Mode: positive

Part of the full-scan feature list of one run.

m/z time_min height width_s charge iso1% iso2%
335.062 5.11 8.8e1 5 - - -
612.114 5.11 6.4e1 4 - - -
207.140 5.11 5.6e1 5 - - -
371.205 5.11 5.1e1 5 - - -
576.234 5.11 4.2e1 5 - - -
133.101 5.12 7.8e1 5 - - -
209.152 5.12 5.6e1 6 1 22 -
424.118 5.13 3.5e1 4 - - -
191.143 5.14 1.2e2 5 - - -
801.235 5.15 4.1e1 4 - - -
237.112 5.17 6.9e1 4 - - -
518.027 5.20 1.2e2 5 1 30 52
204.087 5.20 8.2e1 5 - - -
847.258 5.20 5.0e1 3 - - -
124.111 5.21 1.3e2 5 - - -
408.104 5.21 8.4e1 3 - - -
488.059 5.21 3.8e1 4 - - -
188.110 5.22 1.0e2 7 - - -
400.146 5.23 7.9e1 6 - - -
420.060 5.23 5.2e1 5 - - -
209.154 5.23 3.7e1 4 - - -
472.159 5.26 7.9e1 5 - - -
807.261 5.26 4.2e1 6 1 54 -
647.128 5.29 7.1e1 4 1 40 -
807.252 5.29 4.6e1 6 - - -
783.312 5.31 4.1e1 5 - - -
799.311 5.31 3.7e1 3 1 54 -
747.318 5.32 8.6e1 7 1 56 -
237.111 5.32 6.6e1 4 - - -
191.142 5.32 4.1e1 6 - - -
700.267 5.32 4.0e1 5 - - -
840.347 5.33 4.8e1 5 - - -
823.333 5.33 4.8e1 6 - - -
388.158 5.33 4.8e1 5 - - -
799.318 5.33 3.7e1 4 - - -
647.124 5.34 5.5e1 14 - - -
388.166 5.34 3.9e1 4 - - -
839.343 5.35 8.6e1 6 - - -
102.013 5.38 4.5e1 41 - - -
440.078 5.38 4.4e1 8 - - -
111.980 5.38 3.7e1 11 - - -
1207.353 5.40 6.0e1 6 - - -
503.175 5.40 4.7e1 5 - - -
624.223 5.41 8.9e1 4 - - -
557.163 5.41 6.8e1 6 - - -
687.119 5.41 4.3e1 5 - - -
351.106 5.41 4.3e1 5 - - -
154.988 5.41 3.9e1 4 - - -
441.057 5.42 6.0e1 5 - - -
1216.416 5.42 5.9e1 3 1 59 -
692.104 5.42 5.5e1 6 - - -
615.163 5.42 5.0e1 5 - - -
693.116 5.42 4.9e1 6 - - -
623.167 5.42 4.5e1 6 - - -
1224.335 5.42 3.6e1 4 - - -
1167.355 5.42 3.6e1 4 1 78 -
595.196 5.43 1.3e2 5 1 39 28
541.190 5.43 5.7e1 4 - - -
595.188 5.44 1.1e2 7 - - -
1223.334 5.45 5.1e1 6 - - -
624.231 5.51 9.4e1 6 1 44 -
186.959 5.51 7.1e1 5 - - -
631.145 5.51 5.1e1 8 - - -
638.243 5.51 4.1e1 9 - - -
871.331 5.51 4.3e1 8 1 54 -
113.964 5.52 1.3e2 300 - - -
110.017 5.55 4.4e1 17 - - -
128.952 5.57 7.8e1 43 - - -
457.203 5.59 4.7e1 8 - - -
191.141 5.62 3.6e1 6 - - -
442.095 5.64 5.5e1 7 - - -
207.157 5.69 4.2e1 2 - - -
204.125 5.70 9.2e1 6 - - -
665.281 5.71 8.7e1 4 - - -
224.108 5.71 7.1e1 7 - - -
778.334 5.71 4.7e1 7 - - -
649.280 5.72 3.5e1 6 - - -
603.277 5.73 1.1e2 8 - - -
441.051 5.73 4.6e1 7 - - -
351.106 5.74 1.2e2 7 1 26 -
224.111 5.74 7.2e1 4 - - -
646.099 5.74 7.0e1 7 - - -
457.211 5.74 4.9e1 4 - - -
647.109 5.75 6.3e1 8 - - -
666.286 5.75 3.5e1 8 - - -
809.322 5.75 4.2e1 4 - - -
615.171 5.75 4.1e1 6 - - -
777.341 5.76 8.0e1 3 - - -
617.144 5.76 6.6e1 6 - - -
111.984 5.76 4.1e1 25 - - -
610.221 5.77 4.4e1 7 1 63 -
309.227 5.78 5.5e1 9 - - -
128.952 5.81 7.1e1 13 - - -
457.203 5.81 6.0e1 12 - - -
102.016 5.81 4.2e1 19 - - -
536.037 5.87 6.2e1 3 - - -
423.128 5.87 4.7e1 4 - - -
502.080 5.88 8.7e1 9 - - -
897.253 5.88 5.4e1 5 - - -
582.031 5.88 4.8e1 4 - - -
769.153 5.88 4.2e1 5 - - -
415.170 5.88 3.9e1 3 - - -
524.133 5.89 1.3e2 6 - - -
766.145 5.89 1.1e2 5 1 54 -
892.311 5.89 1.1e2 7 - - -
899.254 5.89 1.0e2 8 - - -
420.147 5.89 7.6e1 9 - - -
592.192 5.89 7.5e1 6 - - -
979.206 5.89 7.2e1 6 1 44 44
891.280 5.89 6.6e1 8 - - -
1352.408 5.89 6.5e1 6 1 73 -
121.102 5.89 6.3e1 7 - - -
436.117 5.89 5.5e1 6 - - -
795.329 5.89 5.0e1 4 1 55 47
449.084 5.89 4.9e1 5 - - -
897.268 5.89 4.7e1 6 - - -
1011.172 5.89 4.6e1 7 - - -
1010.159 5.89 4.2e1 6 - - -
516.072 5.90 7.8e1 6 - - -
1026.190 5.90 5.7e1 8 1 61 -
170.099 5.90 5.4e1 4 - - -
380.155 5.90 5.4e1 10 - - -
972.268 5.91 7.9e1 7 1 46 46
436.123 5.91 6.3e1 4 - - -
893.298 5.91 5.4e1 7 - - -
430.143 5.91 5.0e1 5 - - -
219.102 5.91 3.6e1 8 - - -
525.140 5.92 4.9e1 7 - - -
929.204 5.92 4.5e1 4 - - -
531.040 5.92 6.6e1 7 - - -
454.085 5.92 6.4e1 9 - - -
186.130 5.92 6.1e1 8 - - -
647.271 5.92 4.1e1 7 - - -
239.114 5.92 3.6e1 4 - - -
1028.188 5.93 4.5e1 8 - - -
430.132 5.93 3.6e1 3 - - -
423.131 5.94 4.8e1 3 - - -
573.048 5.94 3.7e1 4 - - -
415.166 5.94 3.5e1 5 - - -
956.234 5.95 5.6e1 3 - - -
900.255 5.95 3.8e1 3 - - -
170.098 5.97 4.7e1 3 - - -
370.118 5.97 3.9e1 4 - - -
207.063 5.98 6.0e1 4 - - -
1237.289 5.99 3.8e1 9 - - -
325.105 6.01 1.0e2 8 - - -
207.065 6.04 7.0e1 6 - - -
624.222 6.04 4.6e1 4 - - -
610.213 6.05 1.1e2 9 1 36 -
624.227 6.07 4.2e1 3 1 56 -
186.958 6.10 8.0e1 28 - - -
336.108 6.11 4.9e1 5 - - -
535.175 6.14 4.2e1 10 - - -
154.990 6.15 4.2e1 14 - - -
808.314 6.17 3.8e1 5 - - -
517.165 6.20 3.7e1 8 1 36 -
141.960 6.22 7.1e1 238 - - -
112.016 6.26 3.7e1 22 - - -
503.317 6.28 4.1e1 10 1 35 -
154.993 6.29 4.2e1 5 - - -
597.127 6.32 4.5e1 8 - - -
161.098 6.33 3.9e1 9 - - -
111.986 6.33 3.5e1 15 - - -
191.144 6.34 4.9e1 10 - - -
661.275 6.34 3.5e1 5 - - -
525.197 6.36 1.0e2 7 - - -
544.213 6.36 6.0e1 4 - - -
102.014 6.41 4.6e1 32 - - -
525.202 6.42 8.2e1 5 - - -
544.203 6.43 3.5e1 3 - - -
559.200 6.44 8.3e1 6 1 29 -
111.979 6.51 3.5e1 8 - - -
154.990 6.51 4.5e1 34 - - -
186.957 6.56 8.0e1 12 - - -
204.145 6.71 3.6e1 4 - - -
186.958 6.81 8.9e1 35 - - -
154.991 6.96 4.5e1 12 - - -
102.014 7.04 5.3e1 42 - - -
154.993 7.04 4.3e1 8 - - -
111.985 7.08 4.5e1 27 - - -
615.276 7.10 4.8e1 3 1 40 -
154.988 7.11 4.5e1 9 - - -
186.956 7.22 8.9e1 10 - - -
158.003 7.26 1.1e2 201 - - -
111.984 7.28 4.3e1 23 - - -
102.016 7.29 4.3e1 8 - - -
130.009 7.35 8.6e1 318 - - -
154.991 7.46 4.8e1 28 - - -
102.014 7.66 4.9e1 15 - - -
130.967 7.71 1.0e2 187 - - -
111.982 7.71 4.2e1 14 - - -
154.990 7.90 4.6e1 7 - - -
111.983 7.93 4.3e1 3 - - -
482.220 7.96 8.0e1 14 1 27 -
518.104 7.98 5.0e1 9 - - -
335.062 7.99 5.7e1 7 - - -
317.047 7.99 4.1e1 6 - - -
518.111 8.02 4.4e1 16 - - -
112.018 8.10 4.0e1 5 - - -
186.958 8.16 9.4e1 54 - - -
111.983 8.16 5.2e1 17 - - -
228.197 8.17 4.7e1 7 - - -
154.990 8.17 4.3e1 17 - - -
228.194 8.21 5.4e1 6 - - -
128.952 8.24 8.9e1 203 - - -
661.251 8.25 1.2e2 13 - - -
235.099 8.27 3.9e1 8 - - -
662.256 8.28 7.4e1 9 1 58 -
154.992 8.28 4.3e1 9 - - -
228.198 8.29 5.8e1 8 - - -
236.096 8.29 3.7e1 4 - - -
102.016 8.30 3.9e1 5 - - -
111.985 8.40 4.7e1 44 - - -
102.014 8.41 5.2e1 9 - - -
154.988 8.46 5.2e1 6 - - -
228.198 8.46 3.6e1 5 - - -
154.988 8.58 5.5e1 6 - - -
102.013 8.61 4.9e1 21 - - -
154.993 8.68 4.3e1 4 - - -
169.979 8.81 3.7e1 18 - - -
186.958 8.81 9.3e1 77 - - -
677.262 8.87 6.6e1 6 - - -
154.989 8.90 4.6e1 12 - - -
169.980 8.90 3.6e1 7 - - -
281.103 8.92 9.9e1 16 - - -
409.162 8.92 9.3e1 5 1 28 -
488.268 8.92 6.2e1 16 - - -
466.224 8.93 1.3e2 12 - - -
486.097 8.93 1.1e2 14 - - -
425.136 8.93 1.0e2 14 1 29 -
369.168 8.93 8.8e1 9 1 30 -
366.038 8.93 5.1e1 4 - - -
433.246 8.93 4.7e1 5 - - -
489.238 8.94 5.4e1 4 - - -
102.018 8.94 4.9e1 8 - - -
489.108 8.94 3.5e1 4 - - -
366.044 8.96 4.2e1 5 - - -
475.251 8.98 4.5e1 3 - - -
409.160 9.00 8.9e1 24 - - -
677.266 9.00 4.0e1 7 - - -
154.991 9.07 4.6e1 7 - - -
475.249 9.11 3.6e1 9 - - -
130.967 9.15 8.8e1 80 - - -
369.173 9.15 4.7e1 21 - - -
432.238 9.17 1.3e2 23 - - -
676.265 9.17 4.8e1 7 - - -
487.101 9.17 4.2e1 8 - - -
425.136 9.23 5.0e1 6 - - -
474.245 9.26 7.7e1 12 - - -
111.984 9.28 3.8e1 7 - - -
242.285 9.28 7.2e1 9 1 25 -
281.104 9.35 4.5e1 8 - - -
405.213 9.36 4.1e1 7 - - -
409.163 9.40 5.9e1 6 1 28 -
389.185 9.40 5.6e1 5 - - -
433.245 9.40 3.6e1 7 - - -
419.224 9.44 6.6e1 3 - - -
128.953 9.47 7.1e1 40 - - -
102.013 9.47 3.6e1 13 - - -
288.287 9.52 5.8e1 9 - - -
154.989 9.57 4.5e1 26 - - -
111.984 9.57 3.6e1 15 - - -
154.992 9.64 3.6e1 6 - - -
149.954 9.70 3.8e1 24 - - -
154.989 9.75 5.0e1 17 - - -
469.284 9.79 3.7e1 10 - - -
186.957 9.84 8.1e1 4 - - -
111.984 9.84 3.8e1 24 - - -
186.959 9.93 8.7e1 8 - - -
149.954 9.97 3.6e1 14 - - -
353.264 10.00 5.2e1 5 - - -
325.238 10.00 3.5e1 16 1 23 -
347.297 10.01 3.5e1 9 - - -
135.117 10.02 6.4e1 25 - - -
154.990 10.04 4.9e1 5 - - -
346.294 10.05 1.2e2 25 - - -
128.954 10.06 5.7e1 5 - - -
191.180 10.08 6.5e1 14 - - -
337.234 10.09 4.9e1 15 - - -
297.243 10.09 3.8e1 8 - - -
128.952 10.11 6.2e1 67 - - -
390.326 10.12 3.9e1 3 - - -
186.960 10.13 8.8e1 8 - - -
182.971 10.16 4.2e1 6 - - -
253.220 10.16 3.5e1 4 - - -
154.993 10.17 3.8e1 10 - - -
102.013 10.18 4.0e1 23 - - -
154.987 10.22 4.0e1 4 - - -
139.988 10.22 3.5e1 25 - - -
191.179 10.24 5.2e1 16 - - -
337.231 10.25 3.7e1 4 - - -
354.284 10.29 6.7e1 13 - - -
113.964 10.29 9.0e1 118 - - -
354.279 10.29 8.4e1 6 - - -
186.956 10.29 7.8e1 21 - - -
141.961 10.34 6.1e1 19 - - -
154.988 10.39 4.0e1 12 - - -
186.960 10.43 8.2e1 12 - - -
149.953 10.43 3.7e1 26 - - -
346.294 10.49 8.8e1 13 - - -
135.119 10.49 4.2e1 7 - - -
139.988 10.50 3.6e1 21 - - -
186.957 10.60 6.3e1 8 - - -
182.973 10.61 5.3e1 7 - - -
154.988 10.62 4.5e1 2 - - -
186.960 10.67 6.8e1 8 - - -
149.955 10.67 4.0e1 8 - - -
354.284 10.70 7.3e1 27 - - -
141.960 10.70 6.3e1 39 - - -
354.280 10.80 6.0e1 10 - - -
158.003 10.82 1.1e2 105 - - -
154.993 10.86 3.5e1 6 - - -
186.959 10.88 6.4e1 14 - - -
110.018 10.88 5.9e1 211 - - -
128.955 10.99 4.8e1 5 - - -
149.954 11.01 4.3e1 39 - - -
130.967 11.06 5.0e1 16 - - -
182.970 11.10 3.9e1 3 - - -
141.960 11.11 6.0e1 8 - - -
149.956 11.17 3.8e1 7 - - -
158.003 11.19 8.2e1 10 - - -
186.958 11.20 6.2e1 6 - - -
154.987 11.20 4.3e1 10 - - -
186.960 11.22 6.7e1 9 - - -
130.966 11.31 4.2e1 14 - - -
186.962 11.33 6.0e1 3 - - -
184.983 11.35 4.3e1 15 - - -
141.958 11.39 4.9e1 12 - - -
139.988 11.47 5.4e1 53 - - -
149.952 11.49 4.4e1 7 - - -
128.951 11.51 4.6e1 27 - - -
141.962 11.52 4.7e1 5 - - -
186.963 11.52 5.7e1 6 - - -
184.983 11.54 4.2e1 8 - - -
186.961 11.58 7.3e1 19 - - -
141.958 11.63 5.0e1 10 - - -
130.968 11.64 3.6e1 4 - - -
149.954 11.71 4.6e1 14 - - -
128.952 11.71 3.9e1 36 - - -
498.403 11.76 3.8e1 3 - - -
141.985 11.76 3.6e1 4 - - -
115.963 11.78 3.5e1 5 - - -
366.318 11.79 4.4e1 9 - - -
410.353 11.79 3.8e1 4 - - -
154.983 11.79 3.7e1 6 - - -
335.274 11.81 5.8e1 18 - - -
498.395 11.81 4.9e1 9 1 29 -
111.520 11.82 4.3e1 30 - - -
130.966 11.83 3.7e1 16 - - -
184.987 11.87 4.6e1 19 - - -
141.960 11.89 4.7e1 6 - - -
115.965 11.89 3.6e1 29 - - -
410.348 11.90 4.3e1 4 1 38 -
184.983 11.91 4.2e1 6 - - -
410.339 11.93 6.5e1 5 - - -
186.962 11.95 5.3e1 8 - - -
616.463 11.95 4.1e1 8 - - -
542.429 11.95 3.5e1 12 - - -
335.274 11.96 7.1e1 8 - - -
454.376 11.97 4.9e1 7 - - -
542.424 11.97 4.3e1 7 - - -
182.966 12.02 3.9e1 4 - - -
454.372 12.03 6.6e1 17 - - -
380.321 12.03 4.2e1 6 - - -
423.333 12.04 3.6e1 8 - - -
277.182 12.05 3.6e1 9 - - -
401.286 12.05 3.6e1 11 - - -
572.437 12.06 7.7e1 25 1 33 -
616.470 12.06 4.8e1 3 - - -
410.340 12.09 6.2e1 6 - - -
335.274 12.15 7.1e1 8 - - -
454.365 12.15 6.7e1 3 - - -
498.398 12.15 6.5e1 20 - - -
380.327 12.15 4.0e1 4 - - -
186.966 12.16 5.2e1 4 - - -
396.332 12.17 7.1e1 42 - - -
485.382 12.17 4.2e1 6 - - -
184.987 12.18 5.7e1 19 - - -
616.466 12.18 5.3e1 7 1 36 -
130.006 12.20 5.3e1 3 - - -
423.327 12.21 3.8e1 3 - - -
380.333 12.24 4.2e1 5 - - -
572.441 12.26 7.7e1 6 - - -
366.321 12.26 5.8e1 8 - - -
184.983 12.26 5.0e1 4 - - -
141.959 12.26 4.3e1 25 - - -
277.176 12.26 3.7e1 6 - - -
335.279 12.27 7.8e1 16 - - -
528.409 12.29 1.2e2 41 1 41 -
379.305 12.29 6.0e1 28 - - -
454.373 12.29 7.7e1 12 - - -
498.397 12.29 5.8e1 6 - - -
380.327 12.29 5.2e1 4 - - -
410.345 12.30 6.7e1 19 - - -
130.008 12.30 5.1e1 9 - - -
149.026 12.31 6.9e1 4 - - -
291.250 12.31 3.6e1 12 - - -
423.325 12.32 3.9e1 8 - - -
440.356 12.34 1.3e2 43 1 30 8
158.963 12.35 7.7e1 11 - - -
